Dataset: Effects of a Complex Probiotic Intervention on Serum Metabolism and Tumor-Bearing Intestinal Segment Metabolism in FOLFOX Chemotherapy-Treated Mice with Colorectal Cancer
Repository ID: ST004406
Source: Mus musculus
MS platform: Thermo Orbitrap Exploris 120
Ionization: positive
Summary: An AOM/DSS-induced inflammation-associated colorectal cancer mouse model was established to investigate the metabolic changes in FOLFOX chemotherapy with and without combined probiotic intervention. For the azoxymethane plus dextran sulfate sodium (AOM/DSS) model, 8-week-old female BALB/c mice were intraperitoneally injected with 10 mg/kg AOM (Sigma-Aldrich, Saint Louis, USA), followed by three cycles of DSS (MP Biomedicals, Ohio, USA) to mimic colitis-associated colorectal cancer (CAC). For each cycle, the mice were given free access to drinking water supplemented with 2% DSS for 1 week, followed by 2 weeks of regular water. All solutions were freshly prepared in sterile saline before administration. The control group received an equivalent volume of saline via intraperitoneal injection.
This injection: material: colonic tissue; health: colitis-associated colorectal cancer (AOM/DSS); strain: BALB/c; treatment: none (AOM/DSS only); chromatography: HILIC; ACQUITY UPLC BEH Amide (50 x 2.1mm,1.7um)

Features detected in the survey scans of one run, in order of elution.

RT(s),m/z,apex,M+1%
6,123.941,1.1e6,-
13,491.292,4.8e5,-
16,682.540,3.9e6,-
16,684.556,3.5e6,-
16,447.383,3.2e6,-
16,647.459,2.4e6,-
16,313.273,3.3e6,-
16,427.357,2.6e6,-
16,226.180,1.3e6,-
16,439.321,1.1e6,-
16,369.350,1.0e6,-
16,395.367,1.0e6,-
16,365.320,9.3e5,-
16,336.311,9.3e5,-
17,310.258,3.8e6,27
17,308.243,3.8e6,-
17,280.211,3.4e6,-
17,482.405,3.0e6,-
17,279.231,2.9e6,-
17,361.273,2.5e6,-
17,394.352,2.1e6,-
17,452.393,1.9e6,-
17,380.337,1.8e6,-
17,423.326,1.6e6,-
17,386.277,1.4e6,-
17,363.289,1.3e6,-
18,384.295,3.8e6,-
18,468.389,3.7e6,-
18,268.211,2.8e6,-
18,319.226,1.3e6,-
18,556.441,1.1e6,-
18,611.355,2.5e6,-
18,821.528,2.3e6,-
19,770.565,3.7e6,49
19,740.521,3.5e6,39
19,764.520,3.2e6,45
19,774.541,3.2e6,-
19,749.530,3.0e6,-
19,766.535,2.8e6,38
19,81.507,2.7e6,-
19,720.587,2.6e6,-
19,726.540,2.1e6,-
19,776.555,2.1e6,-
19,822.537,2.0e6,34
19,728.521,1.9e6,60
19,692.558,1.8e6,-
19,792.552,1.6e6,-
19,728.558,1.0e6,-
19,318.300,3.3e5,-
20,796.524,3.3e6,54
20,798.537,2.7e6,43
20,770.508,2.2e6,-
20,678.508,1.8e6,-
20,716.521,1.5e6,-
20,702.542,1.4e6,-
20,772.523,1.4e6,-
20,692.521,9.0e5,-
20,752.518,8.9e5,-
20,164.074,2.4e6,-
20,312.238,2.4e6,-
20,132.102,2.3e6,-
20,203.081,2.0e6,15
20,165.051,1.3e6,-
20,360.362,8.6e5,-
20,467.276,8.6e5,-
20,231.170,6.8e5,-
20,331.209,6.5e5,-
21,228.195,3.3e6,15
21,259.151,3.1e6,-
21,273.167,1.3e6,-
21,317.193,1.0e6,-
21,275.125,8.0e5,-
21,263.142,7.9e5,-
21,517.367,7.3e5,-
21,186.149,6.1e5,-
21,140.118,5.3e5,-
21,122.081,5.2e5,-
21,90.037,5.0e5,-
22,251.139,2.7e6,15
22,301.119,8.3e5,-
22,193.143,8.0e5,-
22,840.573,7.9e5,-
22,836.544,6.3e5,-
22,219.112,6.2e5,-
22,565.367,6.2e5,-
22,202.086,5.7e5,-
22,349.200,5.2e5,-
22,215.125,4.4e5,-
22,118.086,4.1e5,-
22,541.368,3.7e5,-
22,815.562,3.6e5,-
22,109.101,3.1e5,-
22,886.557,3.1e5,-
22,281.149,2.8e6,-
22,790.560,2.5e6,39
22,285.075,2.0e6,-
22,295.165,2.0e6,-
22,166.050,1.8e6,-
22,72.081,1.7e6,-
22,303.178,1.6e6,-
22,179.070,1.0e6,-
22,231.058,8.8e5,-
22,793.580,7.5e5,-
22,176.070,7.4e5,-
22,319.151,7.1e5,-
22,161.071,6.7e5,-
22,136.062,6.7e5,-
22,330.238,6.1e5,-
22,350.207,5.2e5,-
22,366.227,4.5e5,-
22,348.290,4.0e5,-
22,126.102,3.9e5,-
22,429.372,3.9e5,-
22,90.091,3.8e5,-
22,331.081,3.6e5,-
23,298.222,2.7e6,16
23,342.249,1.6e6,-
23,384.259,1.5e6,-
23,255.065,1.5e6,-
23,423.323,1.4e6,-
23,261.110,1.1e6,-
23,179.127,1.0e6,-
23,381.311,1.0e6,-
23,349.274,9.4e5,-
23,321.242,7.9e5,-
23,326.305,7.6e5,-
23,334.179,7.5e5,-
23,290.150,6.7e5,-
23,172.063,6.1e5,-
23,114.091,6.0e5,-
23,168.065,6.0e5,-
23,246.069,5.7e5,-
23,201.110,5.4e5,-
23,324.289,5.2e5,-
23,320.163,5.0e5,-
23,158.117,4.8e5,-
23,475.342,4.4e5,-
23,471.346,4.2e5,-
23,400.290,4.1e5,-
23,190.050,4.1e5,-
23,157.076,4.0e5,-
23,103.075,3.6e5,-
23,137.071,3.5e5,-
23,146.060,3.3e5,-
24,125.071,3.5e6,-
24,346.233,2.6e6,-
24,356.254,2.5e6,-
24,212.164,2.1e6,-
24,175.086,2.1e6,-
24,288.192,1.6e6,-
24,171.138,1.6e6,-
24,187.144,1.3e6,-
24,428.285,1.3e6,-
24,370.307,1.2e6,-
24,527.155,1.2e6,-
24,421.306,1.2e6,-
24,415.280,1.1e6,-
24,199.086,1.0e6,-
24,472.311,1.0e6,-
24,347.229,1.0e6,-
24,305.136,9.6e5,-
24,261.069,8.6e5,-
24,215.139,7.8e5,-
24,158.060,7.5e5,-
24,308.160,7.4e5,-
24,174.078,6.9e5,-
24,174.055,6.7e5,-
24,383.223,6.5e5,-
24,363.204,6.3e5,-
24,192.065,5.7e5,-
24,425.286,4.7e5,-
24,124.087,3.7e5,-
24,303.232,3.4e6,-
24,231.120,3.2e6,-
24,116.070,2.4e6,-
24,311.232,2.1e6,-
24,445.233,2.0e6,-
24,289.162,1.7e6,-
24,254.196,1.6e6,-
24,328.233,1.5e6,-
24,229.154,1.5e6,-
24,276.134,1.4e6,-
24,247.094,1.1e6,-
24,279.232,1.0e6,-
24,226.165,8.7e5,-
24,165.112,8.6e5,-
24,386.275,8.5e5,-
24,364.189,8.1e5,-
24,74.060,7.8e5,-
24,374.211,7.7e5,-
24,430.301,7.4e5,-
24,339.253,7.4e5,-
24,234.098,6.9e5,-
24,812.544,6.4e5,-
24,455.352,6.2e5,-
24,348.193,6.0e5,-
24,295.227,5.4e5,-
24,204.065,5.2e5,-
24,351.217,5.0e5,-
24,129.102,4.3e5,-
